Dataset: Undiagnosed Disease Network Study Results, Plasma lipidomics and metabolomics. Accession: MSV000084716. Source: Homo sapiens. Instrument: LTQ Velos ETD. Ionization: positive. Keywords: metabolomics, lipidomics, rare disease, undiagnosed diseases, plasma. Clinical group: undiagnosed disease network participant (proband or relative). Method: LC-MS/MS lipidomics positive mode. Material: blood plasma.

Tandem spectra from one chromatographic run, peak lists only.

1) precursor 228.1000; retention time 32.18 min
m/z|norm. int. (%)
210.027|100
210.976|65
193.066|43
192.024|42
168.108|38
170.065|38
186.146|31
187.021|23
182.120|21
169.082|17

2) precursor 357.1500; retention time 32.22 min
m/z|norm. int. (%)
339.214|100
283.098|64
209.023|49
297.087|41
197.108|32
269.099|22
225.171|21
265.074|19
181.057|16
137.062|14

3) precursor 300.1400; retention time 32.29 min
m/z|norm. int. (%)
282.284|100
283.203|94
123.012|48
265.254|36
136.972|33
245.113|28
226.174|21
257.237|19
161.191|14
204.157|14

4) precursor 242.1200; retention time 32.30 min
m/z|norm. int. (%)
182.098|100
224.131|79
225.179|49
200.142|31
196.110|24
169.137|22
98.070|22
172.125|16
183.074|14
184.067|14

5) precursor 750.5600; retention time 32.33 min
m/z|norm. int. (%)
665.260|100
732.528|89
692.301|76
733.403|57
690.748|46
615.333|45
714.236|42
663.444|41
689.991|29
715.469|26

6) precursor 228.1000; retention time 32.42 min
m/z|norm. int. (%)
210.238|100
211.152|59
168.039|57
169.053|55
170.062|53
192.165|49
186.978|44
182.165|23
193.124|19
200.202|18

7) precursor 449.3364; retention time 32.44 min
m/z|norm. int. (%)
449.340|100
431.314|100
389.308|47
391.231|24
432.355|19
440.428|16
375.129|14
361.318|13
313.253|12
335.199|12

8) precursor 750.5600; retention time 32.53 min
m/z|norm. int. (%)
732.555|100
690.335|63
692.315|62
665.268|57
731.810|44
733.510|41
615.067|38
614.252|37
663.447|31
714.079|28

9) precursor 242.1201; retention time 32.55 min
m/z|norm. int. (%)
182.046|100
224.088|56
225.121|33
169.155|32
200.073|17
196.165|17
182.996|13
98.081|11
157.092|6
207.204|6

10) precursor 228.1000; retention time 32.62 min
m/z|norm. int. (%)
211.131|100
210.116|87
170.210|59
192.229|47
169.184|40
168.091|31
182.085|23
193.203|15
140.113|15
175.198|11

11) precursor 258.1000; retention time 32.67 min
m/z|norm. int. (%)
241.161|100
240.090|44
198.066|19
241.879|17
137.121|10
215.867|9
180.050|8
108.053|7
152.032|6
97.096|6

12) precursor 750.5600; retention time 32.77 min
m/z|norm. int. (%)
692.412|100
732.624|57
665.041|55
690.349|46
614.498|34
663.370|32
646.337|28
731.857|24
733.453|21
691.290|21

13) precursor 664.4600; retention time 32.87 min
m/z|norm. int. (%)
552.331|100
496.268|61
608.394|60
495.265|27
551.327|25
647.545|14
664.461|12
629.534|7
607.388|5
395.263|5

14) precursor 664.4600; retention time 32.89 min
m/z|norm. int. (%)
608.350|100
552.296|19
607.515|18
629.451|13
646.504|9
647.456|9
551.287|5

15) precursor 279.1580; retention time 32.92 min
m/z|norm. int. (%)
149.023|100
279.155|4

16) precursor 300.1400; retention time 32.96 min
m/z|norm. int. (%)
283.037|100
282.293|57
179.168|43
197.083|37
240.020|36
168.083|29
139.155|27
254.280|26
173.079|23
237.121|21

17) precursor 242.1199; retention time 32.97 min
m/z|norm. int. (%)
182.043|100
224.186|74
225.065|43
199.960|32
184.086|21
183.077|20
169.173|16
197.233|12
184.947|10
196.131|10

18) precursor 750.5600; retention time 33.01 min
m/z|norm. int. (%)
732.505|100
733.465|67
665.431|66
614.798|61
690.608|55
692.432|53
715.365|44
613.889|39
691.493|35
716.403|28

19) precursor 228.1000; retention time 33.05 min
m/z|norm. int. (%)
210.141|100
211.093|99
192.180|77
170.014|43
169.140|41
168.032|39
186.137|32
193.212|26
184.165|19
112.101|18

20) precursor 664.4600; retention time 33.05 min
m/z|norm. int. (%)
552.332|100
608.394|60
496.268|57
495.265|26
551.328|23
664.462|12
647.546|12
629.535|6
607.390|6
395.263|5

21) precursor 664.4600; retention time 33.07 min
m/z|norm. int. (%)
608.310|100
607.591|21
552.237|20
629.427|12
647.371|10
646.451|9
551.259|6

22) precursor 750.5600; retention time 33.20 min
m/z|norm. int. (%)
665.101|100
732.464|95
692.320|77
663.352|58
733.513|56
690.197|56
613.952|49
691.316|45
615.030|39
715.360|39

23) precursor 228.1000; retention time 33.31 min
m/z|norm. int. (%)
210.099|100
192.112|74
211.169|67
193.148|56
182.156|53
167.972|43
170.153|36
185.830|30
169.149|22
175.105|15

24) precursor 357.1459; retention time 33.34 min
m/z|norm. int. (%)
339.313|100
283.091|99
209.036|80
265.187|49
197.167|41
297.226|37
137.002|35
122.893|25
340.278|23
183.116|23

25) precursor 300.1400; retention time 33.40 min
m/z|norm. int. (%)
282.224|100
283.199|80
215.161|39
140.014|31
241.112|29
239.985|26
245.180|26
224.134|20
198.032|16
258.171|12

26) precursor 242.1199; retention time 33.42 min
m/z|norm. int. (%)
181.959|100
224.125|99
225.250|46
169.108|36
200.137|32
183.101|26
98.030|18
206.208|14
106.053|13
197.181|13

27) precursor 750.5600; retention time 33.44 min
m/z|norm. int. (%)
750.562|100
732.488|85
692.367|62
663.422|30
665.094|29
733.606|19
690.552|19
691.229|19
689.877|18
715.554|14

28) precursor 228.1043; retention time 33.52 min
m/z|norm. int. (%)
210.114|100
192.116|52
170.108|40
168.117|39
186.983|31
182.229|31
193.196|25
169.205|10
185.159|7
131.019|6

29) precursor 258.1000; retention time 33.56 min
m/z|norm. int. (%)
241.062|100
240.091|63
226.255|18
223.056|17
198.115|16
258.103|13
216.241|10
197.098|9
185.003|9
202.219|9

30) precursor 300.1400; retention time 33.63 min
m/z|norm. int. (%)
240.241|100
282.123|69
226.114|65
245.148|49
167.217|38
142.035|28
113.101|17
258.210|15
272.267|14
98.995|13

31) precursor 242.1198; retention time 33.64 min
m/z|norm. int. (%)
182.087|100
224.130|77
225.047|35
196.208|27
169.203|26
182.966|24
200.031|24
223.226|16
181.191|13
194.943|13

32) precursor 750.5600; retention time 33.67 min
m/z|norm. int. (%)
732.441|100
733.534|76
692.329|62
665.198|53
690.505|40
663.094|31
691.341|30
615.073|30
676.486|22
614.120|21

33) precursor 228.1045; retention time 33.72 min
m/z|norm. int. (%)
210.173|100
211.195|84
170.067|66
169.114|56
192.155|53
167.990|42
187.163|39
193.243|36
182.219|21
150.077|16

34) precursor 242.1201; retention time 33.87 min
m/z|norm. int. (%)
181.978|100
224.191|43
184.121|19
200.079|19
225.128|19
169.048|13
206.093|12
196.107|11
182.987|10
194.144|6

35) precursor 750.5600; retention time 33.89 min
m/z|norm. int. (%)
732.549|100
692.528|82
733.577|47
665.359|38
691.351|31
690.473|25
715.622|24
620.153|20
663.301|20
731.727|20

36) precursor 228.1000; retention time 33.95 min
m/z|norm. int. (%)
210.163|100
211.150|43
168.159|35
170.020|33
192.172|29
169.092|22
182.089|21
193.237|19
187.069|17
186.058|15

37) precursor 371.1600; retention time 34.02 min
m/z|norm. int. (%)
353.183|100
259.303|49
310.988|46
355.049|42
283.051|41
241.066|35
255.064|30
128.930|30
268.167|30
313.168|25
